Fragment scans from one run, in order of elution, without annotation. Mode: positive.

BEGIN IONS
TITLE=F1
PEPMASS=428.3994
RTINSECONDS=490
370.301 10
369.300 17
349.208 9
338.206 10
337.211 20
312.300 19
311.293 100
311.254 10
267.263 10
254.174 6
249.258 5
225.056 6
205.119 5
197.176 5
187.979 6
177.087 28
165.089 11
163.083 7
151.075 13
149.092 9
145.107 10
144.100 25
125.095 7
123.078 5
85.027 33
END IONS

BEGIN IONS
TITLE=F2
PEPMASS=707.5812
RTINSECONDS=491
378.266 6
377.264 30
376.254 22
375.249 100
354.271 4
353.264 22
END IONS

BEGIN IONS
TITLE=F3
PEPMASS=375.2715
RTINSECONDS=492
363.172 29
317.180 84
313.210 30
293.237 56
293.095 29
245.012 29
189.000 36
181.035 29
169.007 29
154.051 96
153.008 36
145.106 41
136.037 100
119.085 47
114.972 39
107.086 46
91.054 30
END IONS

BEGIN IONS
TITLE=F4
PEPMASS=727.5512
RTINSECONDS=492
377.264 14
376.252 21
375.249 100
END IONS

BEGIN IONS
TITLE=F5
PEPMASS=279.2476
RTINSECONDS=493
261.213 5
223.165 5
219.058 13
188.148 6
187.150 10
173.133 5
161.133 10
159.115 12
149.136 6
149.100 5
147.116 15
146.101 5
145.098 12
137.130 8
135.115 20
135.078 9
133.098 12
131.084 26
124.117 6
123.117 32
121.101 46
119.086 16
110.098 12
109.100 93
108.091 6
107.083 27
106.073 6
105.067 19
97.098 8
96.087 13
95.085 100
93.068 28
91.053 8
81.068 42
79.051 7
77.036 8
END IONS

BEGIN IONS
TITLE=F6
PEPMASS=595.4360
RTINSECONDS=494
358.208 3
336.191 16
335.188 91
318.181 18
317.178 100
END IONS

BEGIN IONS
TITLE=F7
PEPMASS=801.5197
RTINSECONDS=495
799.458 12
798.445 9
677.385 8
639.426 6
634.351 5
623.424 6
552.284 12
551.281 29
524.249 9
523.246 14
520.168 5
519.287 8
493.288 6
492.257 34
492.216 6
491.260 100
491.183 7
486.323 6
485.352 22
484.347 11
483.341 8
483.300 7
471.337 15
339.277 6
336.290 7
336.258 7
335.261 8
334.205 7
333.207 24
305.165 10
277.191 6
243.074 7
215.181 6
199.137 8
184.073 9
107.088 7
END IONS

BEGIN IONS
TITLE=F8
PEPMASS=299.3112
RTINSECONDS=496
137.131 3
123.116 11
110.102 7
109.101 57
107.086 5
96.088 7
96.076 4
95.085 100
95.051 3
93.067 8
81.069 16
81.036 3
79.053 7
END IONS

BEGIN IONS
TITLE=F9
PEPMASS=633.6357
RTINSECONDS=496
631.406 4
336.274 3
317.178 6
300.301 7
299.294 47
282.288 10
281.284 65
264.276 12
263.271 66
239.240 4
227.238 4
225.221 4
221.226 9
207.210 12
193.194 8
179.179 7
165.164 11
153.164 3
152.150 4
151.148 19
139.145 3
137.131 42
125.131 7
124.119 4
123.116 67
112.121 4
111.115 43
110.105 17
109.100 100
100.084 3
98.103 3
97.099 49
96.087 6
95.084 98
83.085 5
81.068 8
END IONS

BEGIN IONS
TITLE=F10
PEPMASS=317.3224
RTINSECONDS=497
137.132 8
123.116 10
111.117 4
109.101 52
97.099 10
96.089 7
95.085 100
93.069 8
91.052 4
83.082 3
81.069 10
79.052 3
END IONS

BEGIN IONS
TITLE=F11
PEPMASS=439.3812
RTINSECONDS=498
393.347 11
329.241 8
283.240 9
261.191 7
243.209 8
235.168 8
231.213 7
221.189 6
217.195 12
215.178 13
205.194 18
204.182 11
203.180 100
201.162 25
192.181 7
191.179 25
189.163 59
187.150 12
179.104 6
177.163 11
175.149 19
173.133 9
163.147 27
161.131 11
153.086 6
149.131 29
147.116 17
135.116 7
133.099 11
125.056 6
123.115 6
121.099 28
119.085 8
109.102 14
107.083 11
95.084 7
END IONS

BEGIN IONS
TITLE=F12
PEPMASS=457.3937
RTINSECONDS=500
250.185 6
249.183 15
231.203 5
221.186 11
217.197 10
217.160 5
205.192 9
205.173 5
204.186 15
203.178 100
201.167 18
192.181 7
191.178 86
191.150 6
190.161 5
189.166 46
187.146 9
177.166 8
167.108 8
165.088 10
163.150 9
161.131 17
157.098 5
149.096 9
147.116 10
145.099 8
135.114 10
133.097 17
123.116 5
121.099 12
119.081 6
109.102 16
107.085 13
105.066 13
96.088 7
95.082 9
END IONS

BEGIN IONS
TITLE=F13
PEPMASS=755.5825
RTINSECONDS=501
404.285 16
403.281 66
401.263 13
399.254 4
377.258 3
376.253 25
375.300 5
375.248 100
374.300 21
184.072 20
END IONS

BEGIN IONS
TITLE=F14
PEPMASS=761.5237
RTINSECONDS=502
743.459 3
582.417 4
541.387 5
502.357 5
501.361 7
404.275 6
403.275 12
381.166 3
377.262 6
375.250 4
349.232 4
335.250 4
323.190 3
309.204 4
308.227 7
307.224 52
275.203 9
269.178 5
233.190 4
233.155 5
195.135 4
191.139 4
185.076 9
184.074 100
173.134 5
173.045 5
163.148 6
151.114 4
149.133 5
145.101 7
135.113 5
131.087 6
128.061 4
121.099 10
119.087 3
81.032 4
END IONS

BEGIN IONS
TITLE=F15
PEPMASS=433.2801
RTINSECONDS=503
431.236 11
375.237 7
374.236 9
373.234 100
373.196 11
370.338 8
313.219 12
311.312 8
271.059 9
192.114 7
191.106 14
174.993 9
165.089 12
151.074 26
150.970 7
121.099 17
107.088 12
95.080 7
91.056 9
END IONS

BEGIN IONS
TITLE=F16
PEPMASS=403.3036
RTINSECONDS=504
401.258 98
375.964 56
349.962 49
343.259 42
312.993 68
310.985 45
290.923 57
266.930 43
262.254 59
245.933 43
204.981 55
202.163 46
191.958 52
168.939 42
161.135 43
149.984 44
148.959 45
147.995 47
121.952 72
119.955 52
117.959 65
115.964 100
110.068 44
109.104 56
107.083 45
78.927 47
END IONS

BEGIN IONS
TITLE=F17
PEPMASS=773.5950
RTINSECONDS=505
404.283 24
403.282 97
401.264 6
395.269 3
394.262 22
393.261 100
343.260 4
END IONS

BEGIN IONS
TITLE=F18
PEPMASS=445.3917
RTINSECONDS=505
204.110 3
203.106 17
191.107 3
189.089 5
177.091 7
166.094 12
165.090 100
137.096 5
END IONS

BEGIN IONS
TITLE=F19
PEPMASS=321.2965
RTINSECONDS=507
239.195 8
218.025 5
148.109 8
135.120 10
131.081 12
117.068 5
114.060 8
113.058 100
109.063 5
105.064 7
96.055 8
95.047 25
94.071 6
93.068 12
81.069 6
END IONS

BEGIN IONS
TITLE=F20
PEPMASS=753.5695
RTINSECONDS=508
403.280 8
402.268 26
401.265 100
376.252 22
375.248 88
125.020 4
END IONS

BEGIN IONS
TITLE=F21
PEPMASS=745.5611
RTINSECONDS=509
395.267 3
394.262 22
393.259 94
376.253 28
375.249 100
333.238 3
125.021 4
END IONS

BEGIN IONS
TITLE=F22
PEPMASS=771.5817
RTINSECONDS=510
403.278 21
402.265 17
401.265 79
395.270 3
394.264 21
393.260 100
375.253 4
END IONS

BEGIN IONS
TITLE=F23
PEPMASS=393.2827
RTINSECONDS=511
357.200 21
333.244 100
237.050 15
213.022 14
183.030 28
173.998 15
173.017 14
166.997 19
165.000 15
157.015 29
145.102 46
135.114 21
109.102 26
79.052 20
END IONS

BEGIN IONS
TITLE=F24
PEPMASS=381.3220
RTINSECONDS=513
335.227 9
285.253 17
244.213 8
217.192 9
215.181 13
205.197 26
201.164 19
189.162 23
188.153 9
187.146 31
177.164 10
175.148 21
173.131 42
171.115 10
163.147 11
161.132 29
159.114 32
157.097 16
149.132 16
147.117 56
145.099 76
137.131 11
135.115 47
133.100 59
132.088 15
131.085 100
121.101 65
119.084 74
117.070 27
109.098 19
107.084 50
105.069 82
95.084 55
95.051 9
93.069 32
91.052 58
END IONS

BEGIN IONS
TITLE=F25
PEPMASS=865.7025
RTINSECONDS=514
487.373 10
486.361 31
485.357 100
484.350 24
483.344 10
404.285 5
403.281 33
321.276 5
227.106 4
END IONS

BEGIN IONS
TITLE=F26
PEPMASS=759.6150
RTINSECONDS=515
405.296 21
404.288 5
403.281 21
401.264 10
380.283 4
379.279 28
375.246 3
335.256 3
185.077 7
184.073 100
END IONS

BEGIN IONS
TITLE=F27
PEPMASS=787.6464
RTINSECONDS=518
407.302 5
406.299 30
405.296 100
403.273 6
402.269 23
401.265 23
END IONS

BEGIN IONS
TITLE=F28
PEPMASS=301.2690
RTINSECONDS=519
201.161 5
199.150 7
189.127 6
187.146 6
185.131 8
183.118 7
175.147 7
171.117 7
159.114 8
157.100 10
147.117 9
145.100 8
143.082 11
135.079 7
133.102 10
131.085 16
129.067 9
128.060 6
121.100 12
121.066 6
119.084 13
117.069 14
109.100 10
109.065 6
108.050 6
107.085 13
107.048 23
105.069 30
103.051 8
96.049 5
95.083 14
95.048 100
93.069 15
91.055 24
81.031 5
79.053 8
END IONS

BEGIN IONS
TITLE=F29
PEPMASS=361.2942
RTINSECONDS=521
301.254 9
205.157 11
199.148 3
191.141 4
189.126 4
185.132 5
175.149 5
173.130 4
171.116 9
159.117 4
147.115 7
147.078 4
145.100 10
143.084 4
135.116 9
135.079 10
133.100 8
131.085 16
129.066 6
128.060 5
121.100 10
121.064 14
119.085 13
117.068 12
109.099 6
109.064 6
107.085 9
107.048 33
105.068 13
96.051 7
95.084 13
95.048 100
93.069 14
91.052 15
81.072 4
81.034 6
END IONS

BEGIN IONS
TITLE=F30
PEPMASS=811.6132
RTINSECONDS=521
435.298 4
434.294 24
433.291 100
402.269 5
401.266 23
184.073 3
END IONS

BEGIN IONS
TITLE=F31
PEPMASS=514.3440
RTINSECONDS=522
512.488 5
475.232 8
472.222 4
457.211 4
455.295 4
454.296 10
413.290 8
412.284 53
394.268 15
373.256 12
372.254 58
355.249 5
354.243 15
311.190 4
284.272 5
283.260 20
274.274 4
260.131 5
256.260 21
246.112 4
242.112 4
239.076 7
238.072 42
220.060 8
196.055 7
192.065 6
179.053 7
178.050 100
166.049 8
160.038 37
150.054 4
143.072 4
134.060 33
133.104 4
132.043 10
104.047 4
END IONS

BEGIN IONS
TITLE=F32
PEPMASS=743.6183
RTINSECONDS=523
402.270 28
401.265 100
401.193 7
365.299 15
365.137 6
363.251 10
184.074 4
149.094 3
END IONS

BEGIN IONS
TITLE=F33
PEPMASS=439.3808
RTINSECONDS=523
393.347 6
261.184 4
249.185 8
247.167 5
231.207 5
229.195 4
217.194 7
215.179 7
205.193 22
204.184 15
203.179 100
202.167 5
201.162 17
192.181 5
191.178 46
190.166 7
189.164 40
187.149 5
177.162 8
175.147 10
167.108 4
163.147 8
161.132 11
159.117 4
149.132 21
147.116 12
137.131 4
135.115 14
133.099 12
123.116 4
121.100 11
119.086 6
109.100 10
107.085 7
105.070 4
95.084 6
END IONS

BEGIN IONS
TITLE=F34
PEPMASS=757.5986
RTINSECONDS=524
403.276 5
402.268 27
401.265 100
380.287 5
379.278 21
185.077 4
184.073 99
END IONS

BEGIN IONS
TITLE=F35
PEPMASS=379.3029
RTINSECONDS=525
329.212 50
311.191 91
178.172 22
161.134 30
159.114 28
151.153 23
145.099 24
136.043 34
131.089 40
121.102 25
117.071 32
113.060 100
95.046 67
END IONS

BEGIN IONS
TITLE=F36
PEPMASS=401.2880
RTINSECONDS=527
376.222 5
375.214 17
357.203 7
341.249 7
334.214 6
333.207 7
319.266 4
311.299 6
300.237 5
299.234 9
223.167 5
218.124 4
173.133 5
161.129 4
159.115 4
153.007 5
145.099 7
133.099 4
131.083 5
125.020 46
121.102 7
119.070 4
117.071 4
116.985 5
114.064 10
113.058 100
113.032 4
109.099 5
105.069 8
96.050 4
95.084 5
95.049 23
93.069 4
END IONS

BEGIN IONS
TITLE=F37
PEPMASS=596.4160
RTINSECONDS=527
437.199 19
435.202 28
375.178 15
373.180 39
372.185 13
349.180 16
347.185 15
337.094 14
335.168 26
334.175 27
333.171 78
319.262 16
302.253 19
301.250 100
253.075 15
239.064 13
237.077 16
235.098 14
235.062 18
221.154 15
213.042 13
209.046 16
205.158 20
197.045 13
189.023 14
187.025 21
183.030 24
173.011 15
171.029 13
161.131 13
135.115 13
131.085 13
121.100 16
119.086 14
113.059 51
95.048 22
END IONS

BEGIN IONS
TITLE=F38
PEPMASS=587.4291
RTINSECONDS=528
558.005 5
417.229 18
400.227 10
399.268 5
399.218 20
398.758 14
398.256 27
377.226 6
376.222 22
375.221 78
361.209 10
358.215 5
357.212 18
333.210 16
301.253 16
227.133 7
219.122 8
219.017 11
218.124 80
210.131 5
209.120 100
207.118 5
201.008 5
197.121 9
191.024 6
188.112 5
177.008 5
173.131 5
171.114 6
134.995 5
133.099 5
121.101 6
113.059 26
105.068 8
98.976 6
95.082 5
END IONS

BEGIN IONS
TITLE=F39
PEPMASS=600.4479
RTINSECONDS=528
365.247 27
353.245 20
352.239 49
335.168 21
303.195 38
301.250 23
299.198 19
255.174 19
237.153 24
233.154 41
223.148 26
221.153 100
211.147 20
209.134 26
207.137 18
203.143 51
199.148 20
197.132 37
195.114 23
189.127 20
185.131 34
183.116 23
173.132 25
171.117 34
167.105 26
165.090 47
163.111 21
159.116 34
157.100 49
147.081 21
145.100 39
143.084 23
133.101 24
131.085 21
121.100 26
119.085 29
END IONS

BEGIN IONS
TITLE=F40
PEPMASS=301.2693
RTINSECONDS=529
205.160 6
175.150 4
173.132 5
171.117 8
159.119 6
157.100 9
156.095 4
147.115 5
145.101 7
143.082 9
142.077 5
135.116 7
135.080 5
133.100 12
131.084 12
129.070 15
128.060 9
121.101 8
121.063 9
119.082 8
117.067 10
109.100 5
109.063 6
107.084 12
107.048 19
105.069 27
103.051 5
96.052 6
95.085 12
95.048 100
93.069 20
92.057 4
91.054 33
81.068 5
81.032 6
79.054 6
END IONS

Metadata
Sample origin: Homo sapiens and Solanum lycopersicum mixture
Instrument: maXis
Material: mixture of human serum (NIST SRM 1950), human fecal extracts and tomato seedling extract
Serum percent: 0
Extract: 70/30 methanol/water, SPE Oasis HLB
Study: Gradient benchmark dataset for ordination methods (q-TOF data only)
